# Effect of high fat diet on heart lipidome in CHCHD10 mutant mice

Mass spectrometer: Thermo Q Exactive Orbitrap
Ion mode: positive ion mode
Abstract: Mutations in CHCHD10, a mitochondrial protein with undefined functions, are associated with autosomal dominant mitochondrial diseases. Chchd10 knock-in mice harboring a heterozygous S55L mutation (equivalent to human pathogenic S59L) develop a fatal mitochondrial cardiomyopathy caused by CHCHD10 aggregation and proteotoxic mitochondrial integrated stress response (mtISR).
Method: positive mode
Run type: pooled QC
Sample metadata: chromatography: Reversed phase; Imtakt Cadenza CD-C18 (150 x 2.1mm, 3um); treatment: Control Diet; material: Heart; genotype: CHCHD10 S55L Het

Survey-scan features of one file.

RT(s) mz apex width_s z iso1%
1161 776.6325 4.1e6 9 1 63
1161 774.5403 2.7e6 10 1 60
1161 391.2833 1.5e6 19 - -
1161 508.2810 1.2e6 6 - -
1162 818.6022 1.7e6 22 - -
1163 888.6449 4.2e6 10 1 67
1163 684.5543 3.5e6 10 - -
1163 774.6276 3.4e6 8 1 42
1163 522.5964 2.6e6 12 - -
1163 727.5453 2.3e6 7 - -
1163 868.6003 1.6e6 11 - -
1163 686.5616 7.5e5 8 - -
1164 822.5929 6.2e6 11 1 35
1165 860.6115 4.7e6 8 1 56
1165 1178.7594 2.0e6 8 - -
1165 848.6497 1.6e6 11 - -
1165 792.5889 8.6e5 12 - -
1165 311.2573 6.8e5 10 - -
1167 337.2728 8.0e6 9 1 17
1167 586.5209 1.9e6 8 - -
1168 766.6092 5.0e6 11 1 71
1168 1161.7327 2.3e6 7 1 63
1168 690.5759 1.5e6 8 - -
1169 805.5918 1.5e6 8 - -
1169 720.5515 1.2e6 12 - -
1169 550.6275 7.7e5 13 - -
1170 895.6894 3.8e6 11 1 82
1170 524.5755 2.7e6 6 1 52
1170 832.5202 2.4e6 11 1 57
1170 573.4868 2.0e6 19 1 28
1171 708.5551 1.6e6 9 - -
1171 881.6736 1.4e6 11 1 81
1172 633.5796 1.9e6 8 - -
1174 629.5486 5.7e6 9 1 51
1174 637.5539 2.1e6 6 - -
1174 871.6856 1.7e6 4 - -
1174 846.6347 1.3e6 6 - -
1175 876.6450 3.0e6 9 - -
1175 758.6018 1.9e6 8 - -
1175 372.3182 1.8e6 31 - -
